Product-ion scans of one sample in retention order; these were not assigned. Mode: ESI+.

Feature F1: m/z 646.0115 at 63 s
mz|I
289.9526|81
301.2378|87
331.2250|115
337.7109|72
366.3466|77
406.3773|80
415.3226|70
442.7761|88
442.8514|87
462.9756|93
464.4825|88
465.8244|93
467.3058|78
486.2960|76
507.1944|70
508.7491|70
523.9266|87
544.7839|72
547.7622|84
558.2854|83
583.2416|81
644.0062|999

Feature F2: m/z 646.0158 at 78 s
mz|I
86.0639|92
209.0166|86
313.1958|103
383.0153|115
387.2403|76
406.8466|121
434.2218|82
448.9173|89
455.4230|104
457.9507|85
461.8302|79
465.5072|92
481.1371|103
482.8087|85
500.2924|152
510.3245|100
516.2470|107
518.3993|79
574.7561|86
590.9005|83
603.1213|98
644.0141|999

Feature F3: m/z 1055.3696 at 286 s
mz|I
84.0823|315
120.0811|999
121.0894|311
129.1042|399
186.0865|239
221.1360|307
244.0958|230
260.1082|311
277.1181|326
278.1201|230
379.1696|250
389.2550|491
692.3790|287
692.8810|265
743.6964|256
756.4052|381
817.4274|237
870.4477|419
934.9874|289
935.4823|305
936.5120|333
1008.5533|309

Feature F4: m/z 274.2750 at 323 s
mz|I
88.0772|113
90.0555|117
99.9902|118
102.0954|137
105.0763|146
118.0008|111
123.0815|111
173.9574|111
192.9083|111
199.8896|117
203.0838|158
204.9312|117
212.9461|123
230.9342|115
232.9472|129
234.9547|134
248.9438|135
251.0821|113
254.2493|144
254.9113|118
256.2630|300
274.2725|999

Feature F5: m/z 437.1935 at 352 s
mz|I
91.0563|64
141.0692|64
159.1151|69
206.9206|69
232.9424|67
265.1431|65
279.9796|66
289.9121|63
299.1577|66
303.1266|101
317.8321|75
320.9016|74
322.3169|63
331.1455|72
343.3678|70
343.8468|103
346.8688|71
348.0360|75
358.8913|70
366.8643|77
395.8192|64
437.1917|999

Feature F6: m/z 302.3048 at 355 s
mz|I
88.0795|200
102.0914|160
105.0756|169
106.0878|141
152.0585|143
174.0020|136
185.1006|136
193.9341|141
194.9139|165
213.9277|223
222.9473|139
230.9309|432
233.1081|139
240.9398|155
252.9347|155
255.1304|186
258.2785|150
269.9066|165
280.0828|183
284.2986|470
285.2935|205
302.3046|999

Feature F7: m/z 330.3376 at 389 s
mz|I
102.0958|154
106.0873|114
118.9964|95
146.1025|93
164.8737|106
171.9237|122
208.1265|101
215.0518|95
215.8951|117
218.8669|111
229.1973|106
239.9381|139
260.8589|93
263.0757|106
277.8617|105
278.9330|109
280.1628|120
287.0424|144
293.8793|116
296.8928|97
312.3258|200
330.3363|999

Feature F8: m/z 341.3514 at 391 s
mz|I
79.0570|67
99.9893|62
107.0904|61
108.0822|50
168.8624|52
242.9003|57
254.8957|48
257.1445|54
260.9263|58
263.0500|48
270.0309|60
270.8907|57
272.8870|47
282.0426|57
283.1120|52
284.0661|47
292.9293|50
296.2951|999
297.2981|192
299.9052|66
315.3670|53
317.1664|48

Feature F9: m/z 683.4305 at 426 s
mz|I
129.0654|42
155.0664|34
177.1154|40
281.2085|37
331.1638|35
338.2192|35
355.1223|34
360.8165|34
387.2131|33
399.8202|32
402.6793|38
419.2295|35
459.7905|35
500.3192|37
511.8212|38
516.5544|38
537.5701|33
538.7645|33
569.1985|37
606.2404|36
625.1420|34
683.4335|999

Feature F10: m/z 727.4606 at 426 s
mz|I
166.1114|36
167.0865|36
177.0519|41
337.9085|36
355.2270|34
359.1984|35
421.3365|33
449.2039|42
450.0217|52
466.1725|34
479.1901|34
489.7967|40
518.3044|39
526.7567|34
548.7868|33
567.2414|33
575.2283|33
590.8911|37
600.7512|37
622.0145|35
670.6967|39
727.4598|999

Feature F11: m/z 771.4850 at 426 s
mz|I
134.0012|61
151.0919|58
258.8271|72
302.1531|67
337.2328|61
397.2643|60
411.2170|59
420.3414|55
428.1457|69
456.1531|99
459.8204|65
468.2866|53
470.8799|59
488.8205|64
542.2678|54
565.1695|75
597.4133|59
619.2065|54
639.1014|54
686.0797|54
756.3920|96
771.4863|999

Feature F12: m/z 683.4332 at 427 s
mz|I
132.0912|31
228.1991|25
243.1219|27
295.9993|25
344.1935|25
370.0546|25
371.8618|27
398.2118|25
406.8667|27
407.2116|36
409.2521|25
419.0341|27
426.8344|28
441.3720|29
466.3226|26
491.8666|28
499.8701|25
514.8975|30
538.7737|28
597.3102|25
598.9836|34
683.4328|999

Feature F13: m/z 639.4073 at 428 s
mz|I
134.0979|24
163.0384|25
172.0826|29
209.1716|27
215.0838|28
266.0374|24
321.8425|38
339.2190|47
340.7318|25
357.2245|39
361.2886|27
375.2372|35
387.8900|27
388.8813|33
392.1930|23
443.9820|23
493.2784|26
501.2801|30
529.7676|25
553.3834|24
554.2996|24
639.4061|999

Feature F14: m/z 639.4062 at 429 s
mz|I
155.0664|57
169.0942|44
171.0671|46
223.9577|50
293.8724|41
323.3850|39
337.2202|52
339.2199|78
340.2174|64
357.2364|81
358.2300|96
362.3739|39
365.1297|58
375.2426|65
391.1898|51
420.8485|40
467.8393|40
485.7311|40
510.0687|42
545.1093|39
553.2927|53
639.4059|999

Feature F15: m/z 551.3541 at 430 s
mz|I
140.0817|27
145.0639|31
155.0769|33
166.0909|30
179.0679|26
199.0942|40
200.0947|27
214.1198|26
280.2891|28
287.1512|35
301.1429|35
345.2366|34
355.8342|29
355.9167|29
357.8621|31
363.8455|26
425.2219|27
427.2288|27
465.2474|62
466.2563|27
482.7258|28
551.3546|999

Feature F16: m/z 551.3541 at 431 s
mz|I
99.8621|44
164.9330|35
184.8925|40
188.0768|36
199.0979|33
254.9717|35
264.0923|33
277.1875|36
292.9088|55
301.1386|41
315.0774|33
322.3813|33
345.1938|32
345.2332|76
357.2368|57
391.9766|32
413.8415|35
424.8490|33
465.2568|44
479.2685|32
480.2917|38
551.3547|999

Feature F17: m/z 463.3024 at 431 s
mz|I
81.0741|40
87.0161|41
109.1013|44
111.0493|40
127.0408|65
127.1664|37
128.0421|38
206.0495|38
215.0838|36
240.2399|38
296.3586|35
334.0497|38
337.1655|109
339.9030|44
358.7840|35
371.9615|40
372.3757|39
377.1966|56
380.7894|35
403.1701|45
420.2108|44
463.3024|999

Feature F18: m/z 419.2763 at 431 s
mz|I
127.0386|58
136.9604|56
155.0739|62
187.9978|64
193.2012|57
194.9876|67
260.9101|59
263.1434|75
321.2063|119
322.2211|68
333.1729|97
339.1631|57
339.2204|379
346.2177|57
357.2318|252
375.1868|60
375.2381|80
381.1541|70
393.1873|81
393.2292|64
417.2445|59
419.2770|999

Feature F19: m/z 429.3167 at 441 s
mz|I
83.0876|96
109.1034|75
120.0395|107
120.9823|73
131.0856|71
153.0591|80
216.0120|75
254.0838|81
269.9199|79
289.1040|79
320.1580|78
322.2182|79
324.3285|164
325.3299|124
330.8818|76
336.1678|71
337.1840|113
339.1666|71
339.3866|81
355.2271|81
359.9902|87
429.3180|999

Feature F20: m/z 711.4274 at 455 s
mz|I
90.9805|72
135.0042|76
145.1119|62
199.1317|61
209.0510|65
218.9437|59
227.1225|62
254.8703|61
297.0779|59
363.2072|69
382.0631|72
399.2085|72
451.7992|64
530.3127|71
566.2905|64
576.7793|62
587.0849|68
622.0447|66
627.1321|63
632.6953|79
706.8339|73
711.4269|999

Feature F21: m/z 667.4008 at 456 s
mz|I
111.0431|103
129.1039|79
156.0807|75
158.9674|76
177.1129|85
184.0259|81
249.1866|76
309.1948|77
325.1142|83
370.8622|76
371.2490|75
393.2925|89
410.1336|76
418.8646|87
422.7171|89
425.8127|79
428.9978|75
503.5931|76
545.2349|88
552.2621|80
568.7578|83
667.4011|999

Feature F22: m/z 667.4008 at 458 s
mz|I
85.1075|114
204.0995|71
243.7624|69
291.0203|63
303.2393|84
312.8830|76
315.1305|68
365.2293|77
370.8086|63
371.2221|110
373.8735|71
374.8428|76
392.1854|68
440.1786|68
454.2786|65
465.8297|76
496.2990|68
538.0590|69
608.7444|73
637.3289|86
664.4781|79
667.4013|999

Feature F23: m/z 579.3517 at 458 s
mz|I
86.9717|99
89.0773|85
104.0592|93
111.0452|91
175.0974|96
204.1376|98
214.0909|108
225.1643|101
227.0883|85
242.1542|96
243.0820|98
300.9174|101
301.1376|139
303.1977|98
304.8511|90
305.1914|127
315.1425|101
337.1964|98
445.0426|96
572.6187|90
577.4429|107
579.3513|999

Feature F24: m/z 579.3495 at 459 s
mz|I
185.0439|78
216.0587|67
226.0780|68
256.9373|79
259.0450|67
288.9180|68
305.2364|89
313.1608|72
321.2508|74
321.8782|70
323.2171|65
332.1449|103
334.9769|70
338.8483|64
371.2220|64
435.0468|67
458.7936|71
465.2458|64
508.3103|68
523.8543|72
533.3472|73
579.3480|999

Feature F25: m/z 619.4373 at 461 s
mz|I
125.9959|76
245.9332|61
248.9829|73
269.9382|142
270.9857|61
290.9350|62
333.9465|144
351.9612|116
352.9417|63
353.9572|83
391.9747|65
393.9698|343
413.9780|130
415.9713|137
455.9850|221
475.9926|198
477.9886|319
519.9996|75
540.0062|999
541.0072|103
558.0121|372
619.4378|235

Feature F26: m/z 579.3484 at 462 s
mz|I
50.0774|105
115.0887|95
173.0986|118
191.0849|95
209.1314|100
257.1346|97
267.1646|161
273.1826|132
278.9960|119
285.1758|445
287.1097|126
301.1419|388
302.1499|95
303.1816|520
304.2596|145
307.2054|106
333.0476|100
352.8630|140
361.2131|108
493.2520|108
576.4138|197
579.3497|999

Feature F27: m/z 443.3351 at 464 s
mz|I
90.9748|57
149.0464|77
193.9565|60
211.9584|77
222.8971|72
223.9104|60
233.1145|70
242.9221|56
246.9167|61
257.2148|64
273.1748|57
285.1663|61
295.1919|60
303.1356|59
311.2116|94
385.2639|70
387.2878|67
401.2687|85
414.8819|59
425.1811|75
441.4602|82
443.3332|999

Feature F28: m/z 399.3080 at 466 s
mz|I
100.0788|116
126.9536|83
151.1164|103
172.1355|138
200.9283|84
203.1011|78
231.0913|86
236.2023|86
242.1512|118
285.0722|84
285.1729|87
297.1464|84
303.1459|97
308.9152|102
333.2438|91
337.2111|105
380.3901|103
387.2485|102
390.0271|105
396.2509|78
397.4667|92
399.3091|999

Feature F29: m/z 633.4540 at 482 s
mz|I
90.0670|170
210.1043|162
227.1824|146
256.8896|164
269.0975|151
301.1364|164
304.1678|156
327.2289|140
327.2721|164
337.1710|156
342.2419|130
367.2723|127
373.2353|143
390.3530|162
439.8285|148
453.6984|146
465.9796|132
497.2384|164
533.7700|185
537.7640|130
566.7787|135
633.4548|999

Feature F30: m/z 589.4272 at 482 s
mz|I
131.0310|68
189.1253|58
193.0577|66
210.7589|73
270.9170|65
287.1267|62
287.1907|57
290.8949|67
293.2663|55
315.1553|56
322.8707|61
327.2296|71
337.2075|66
344.2123|58
361.2247|71
368.4085|57
400.8387|60
400.9541|59
455.1647|63
485.2496|55
556.6247|91
589.4261|999

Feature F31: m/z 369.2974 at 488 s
mz|I
107.0616|75
116.9086|62
121.0632|72
121.1004|69
124.0916|76
132.9953|77
151.1017|63
169.0296|70
182.0867|70
185.0115|62
233.0739|62
262.1447|88
266.9300|64
271.9158|99
281.1819|79
297.1840|68
309.2117|63
322.1316|69
324.3296|154
325.2276|75
327.2310|308
369.2991|999

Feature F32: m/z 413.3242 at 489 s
mz|I
105.0756|97
135.0065|89
158.9724|91
171.1166|94
196.9858|89
203.0614|114
215.1947|120
217.0822|97
220.9395|86
222.9119|157
238.1555|91
240.9238|153
241.0387|109
254.9782|87
300.8846|84
301.1438|101
320.8574|86
329.2313|84
333.8536|87
343.2256|84
368.4352|98
413.3256|999

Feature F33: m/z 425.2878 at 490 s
mz|I
85.0690|93
179.1053|86
222.9059|81
222.9356|66
223.9082|72
233.1113|80
240.9181|110
242.9114|99
268.1330|77
271.1885|66
302.9035|72
305.1531|76
320.8555|92
322.8706|81
337.1927|72
342.8452|98
352.8033|66
353.1768|71
360.8488|97
392.3549|66
423.2620|101
425.2878|999

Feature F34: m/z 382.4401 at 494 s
mz|I
105.0735|31
121.1003|32
122.1065|39
163.1119|35
175.1130|34
177.1365|39
181.1194|33
191.1068|36
196.7904|40
212.2380|66
214.2544|188
216.2522|38
231.9986|34
232.7895|32
246.1267|35
259.1277|33
269.0288|33
333.4140|35
339.2179|38
359.2811|31
366.4153|36
382.4403|999

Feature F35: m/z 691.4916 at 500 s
mz|I
157.1254|73
158.9653|126
173.1326|86
186.1163|120
221.0045|88
226.9617|76
238.9291|72
244.1660|76
244.8654|83
299.1681|68
300.8794|94
323.9144|72
337.0978|73
345.2345|67
460.7672|73
476.8184|75
528.8073|71
547.9442|68
584.7844|80
685.0751|80
689.5040|92
691.4941|999

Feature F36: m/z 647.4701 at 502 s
mz|I
258.0215|67
282.0523|59
297.1836|60
301.2129|159
302.2323|67
316.1967|91
317.2103|106
323.2346|59
327.2210|130
328.1100|75
329.1660|55
336.2913|53
347.1760|64
356.1039|64
365.2060|55
391.3044|60
442.9978|78
553.2848|56
565.6461|76
590.4170|64
602.3059|78
647.4708|999

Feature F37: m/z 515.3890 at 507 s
mz|I
109.1054|106
151.1504|82
167.0504|100
177.1232|106
184.0580|93
200.9308|106
235.0211|85
238.9136|84
239.1256|93
255.1303|88
257.2437|92
266.9037|87
288.8299|95
296.1770|92
301.2172|100
355.2589|195
384.8420|90
400.2175|126
447.2634|111
513.3655|133
513.4052|84
515.3903|999

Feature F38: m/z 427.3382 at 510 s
mz|I
95.0892|126
96.9025|151
109.1054|135
158.9671|276
189.0876|129
215.1127|137
242.9185|126
295.0865|139
311.3092|118
316.8156|151
319.2121|122
324.3216|191
326.2976|133
339.1444|120
345.2357|120
371.1565|193
373.2274|110
379.1576|120
380.1569|122
381.2740|129
383.2018|110
427.3387|999

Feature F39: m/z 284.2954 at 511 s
mz|I
93.0742|102
100.0767|126
102.0961|173
103.0981|104
123.0859|144
124.0627|106
125.1000|125
129.0721|104
133.1074|107
134.0983|147
135.1087|123
149.1359|97
153.1316|114
167.0863|102
174.0963|118
193.9312|107
197.0860|118
200.2354|114
214.2127|99
261.1315|102
265.2563|99
284.2921|999

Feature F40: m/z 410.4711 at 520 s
mz|I
80.9489|35
82.9445|39
108.9748|36
134.0612|28
139.9924|31
151.9925|28
157.0732|32
184.0151|28
186.2258|35
192.1031|32
214.2583|149
240.9277|35
242.2847|143
243.2943|76
255.0639|37
266.1738|29
300.2316|33
321.2474|35
328.2330|30
370.3065|31
372.2609|30
410.4723|999

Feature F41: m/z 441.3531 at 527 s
mz|I
112.0530|77
126.1240|107
173.1354|92
184.8927|79
201.0439|76
223.9044|88
256.9789|120
312.8762|79
315.1554|95
323.2255|79
326.1511|73
327.2217|140
330.8857|91
343.8326|82
383.7086|80
395.2980|103
397.2723|74
399.3239|131
404.4769|106
438.5122|88
439.4993|95
441.3534|999

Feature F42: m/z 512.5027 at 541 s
mz|I
86.1007|60
106.0888|60
111.1185|55
140.8239|67
147.0821|60
191.0355|56
198.9437|56
228.2322|109
234.0896|59
256.2643|884
257.2658|217
265.1725|61
269.0941|65
274.2740|110
283.2631|999
284.2659|178
312.2974|57
327.2288|58
328.2400|63
353.1842|64
447.1208|63
512.5043|454

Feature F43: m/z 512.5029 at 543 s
mz|I
72.9984|97
105.0715|93
145.0997|99
184.1039|100
184.8897|106
188.1176|94
191.9074|105
228.2356|229
256.2648|999
257.2702|259
274.2772|198
275.2707|129
282.2828|100
283.2630|987
284.2694|367
284.2971|153
327.2286|132
329.2346|154
471.1299|102
510.3075|144
510.5277|109
512.5024|645

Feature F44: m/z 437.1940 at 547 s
mz|I
129.0743|235
135.0017|248
142.0768|231
149.1237|243
210.1443|260
223.1758|197
226.0508|197
227.1730|239
231.0667|201
236.1286|214
242.2807|306
248.1671|290
301.0828|273
301.2240|248
323.2131|227
381.3711|227
388.3597|231
388.6653|285
403.3733|248
435.3001|264
435.4071|201
437.1891|999

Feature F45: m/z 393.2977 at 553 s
mz|I
101.0578|32
109.0660|37
120.9888|34
124.0885|40
134.9949|35
149.0247|999
150.0266|203
151.0277|34
184.8924|34
185.0087|34
186.1081|36
239.1073|30
282.1760|43
283.2088|38
288.0873|35
345.2824|41
378.3029|31
379.3094|34
390.2270|35
391.2131|67
391.3189|62
393.2943|177

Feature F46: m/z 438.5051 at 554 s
mz|I
83.0876|53
99.0909|46
107.0513|46
115.0802|61
117.0699|59
137.0212|53
150.0332|67
154.9798|56
168.1572|58
184.8871|56
209.1429|72
212.2380|85
214.2492|141
233.0779|47
242.2879|56
270.3206|75
280.1262|57
292.2356|46
321.8105|51
355.2570|61
390.2586|50
438.5031|999

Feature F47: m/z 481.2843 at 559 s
mz|I
80.9560|155
107.0513|127
140.0771|87
169.0503|87
177.0229|85
182.0330|115
184.8907|85
195.1431|145
202.8971|89
254.1155|99
284.8070|103
339.1559|85
345.1977|101
373.2357|94
398.9662|110
402.7912|82
411.0721|134
417.2254|82
420.3335|84
438.2180|94
454.9780|108
481.2829|999

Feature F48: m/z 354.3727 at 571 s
mz|I
88.0787|63
102.0912|87
106.0682|51
116.1102|49
133.9574|47
142.0341|50
172.1685|72
173.0932|48
185.1411|46
197.1307|45
198.1759|46
231.0607|49
247.0725|60
255.1429|84
273.9977|45
284.2957|348
285.2990|127
285.8070|47
312.3290|63
313.1982|57
349.0119|55
354.3724|999

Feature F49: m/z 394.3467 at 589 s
mz|I
94.0672|5
106.0663|6
119.0778|7
134.0982|145
135.1006|17
136.1043|8
213.0129|5
282.2214|5
322.2514|22
323.2601|34
324.2606|6
392.3225|5
394.3468|999

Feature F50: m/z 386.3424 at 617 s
mz|I
82.9469|115
90.9805|58
95.0118|52
95.0878|55
121.1092|66
149.1337|51
157.0981|48
163.1476|49
174.1019|51
182.8735|48
184.8885|48
193.0052|49
200.0838|51
246.1893|55
271.1363|50
274.2121|59
320.9268|56
328.1321|49
333.0370|48
341.1652|47
384.3149|77
386.3429|999

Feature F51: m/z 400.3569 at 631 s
mz|I
103.0537|57
144.0838|78
155.0366|65
157.1253|50
163.0016|84
229.2001|51
232.9806|59
233.0805|50
234.0803|120
254.1849|51
260.1783|58
267.1311|54
283.2555|54
286.2209|59
297.1650|51
309.1800|52
327.0559|58
343.2167|61
372.3102|53
385.3294|51
398.2672|53
400.3578|999

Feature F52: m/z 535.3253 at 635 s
mz|I
101.0655|114
116.9989|149
132.9905|138
140.0816|144
155.0291|129
158.9671|157
163.0032|123
195.0096|118
199.0024|138
219.0845|151
231.0607|116
243.0890|131
255.0508|123
272.1539|127
327.9732|127
331.1671|140
363.1914|114
405.1200|116
474.2762|118
532.3784|129
532.4660|118
535.3234|999

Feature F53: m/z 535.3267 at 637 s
mz|I
135.0087|94
162.9993|223
169.0166|107
182.8868|97
217.0796|114
221.0085|126
230.9883|94
231.1122|134
232.9867|94
233.0748|124
248.1362|104
291.0777|102
329.1697|101
345.2306|107
354.8148|94
388.0858|111
401.2737|118
409.1836|170
412.2415|97
481.1545|104
532.3833|96
535.3217|999

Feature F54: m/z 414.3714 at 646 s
mz|I
91.0562|64
119.0873|57
143.0833|58
181.9523|56
198.9968|54
213.1724|72
231.1635|58
250.1820|65
275.1243|61
279.2083|61
281.1183|61
287.2543|70
298.2710|60
345.2401|61
347.1712|55
349.1234|62
356.1527|56
371.2101|56
372.2181|62
398.3440|65
412.3099|59
414.3728|999

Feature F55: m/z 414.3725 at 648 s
mz|I
80.9506|123
119.0895|118
155.0713|109
162.9999|93
172.0748|92
176.9276|102
184.1201|97
185.7882|95
187.0748|125
190.9035|113
193.0133|92
208.0833|102
211.0390|95
257.1985|99
267.1377|93
270.8447|123
302.1599|104
335.8906|92
345.2254|102
355.3355|113
375.2659|93
414.3747|999

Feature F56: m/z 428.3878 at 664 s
mz|I
90.9774|65
151.1089|57
158.9693|75
165.0574|56
173.1142|50
174.9946|57
175.0262|63
184.0230|55
190.9017|78
221.9629|51
227.0234|73
261.1059|58
263.0884|63
283.2021|54
293.1775|62
293.2093|53
311.2918|62
337.9960|70
346.3618|69
385.1658|59
426.3380|53
428.3891|999

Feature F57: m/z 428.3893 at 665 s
mz|I
106.9709|71
125.8828|77
135.1172|94
163.0027|124
172.1295|78
173.0725|95
174.9867|72
177.0184|90
179.1131|78
222.1080|89
233.1991|74
237.1316|78
243.1448|77
249.0984|72
260.0309|87
274.1064|73
315.1904|71
326.1110|71
345.8735|72
412.3579|78
426.3415|77
428.3896|999

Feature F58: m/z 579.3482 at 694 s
mz|I
107.9707|132
145.9634|93
163.0031|87
190.9891|87
199.0029|115
207.0269|88
256.9154|88
257.0269|82
278.1908|102
289.1787|90
299.2029|93
301.2076|84
327.2248|115
343.2188|183
345.2240|82
397.0789|87
411.1291|88
413.0985|84
444.2049|90
444.2342|87
577.3451|84
579.3503|999

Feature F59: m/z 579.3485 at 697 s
mz|I
90.9803|162
133.0659|120
158.9718|106
170.0645|94
178.9040|131
202.8993|101
215.0277|125
231.0542|109
271.1451|101
278.1889|99
327.2308|292
341.7260|120
343.2206|176
373.2292|94
399.1276|94
407.1907|116
413.3099|96
443.1492|114
445.1418|94
445.2282|114
446.9345|113
579.3425|999

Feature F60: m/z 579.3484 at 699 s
mz|I
68.9410|143
90.9765|136
111.0408|161
147.0939|134
174.9971|116
175.0313|127
180.9775|123
183.0641|125
184.8841|199
220.9805|143
260.0371|163
307.1980|116
325.3251|161
327.2176|168
343.2160|179
365.8824|132
373.2313|179
422.2097|116
493.2382|148
517.8784|127
577.4849|134
579.3463|999

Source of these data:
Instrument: maXis
Study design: Fecal metabolomics of young male mice given human milk oligosaccharides or related oligosaccharides (2FL, 3SL, 6SL, GOS, pooled HMO) in drinking water. Feces were sampled before, during and after treatment to follow the metabolic effect over time.
Method: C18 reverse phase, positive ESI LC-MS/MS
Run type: blank
Keywords: Metabolomics
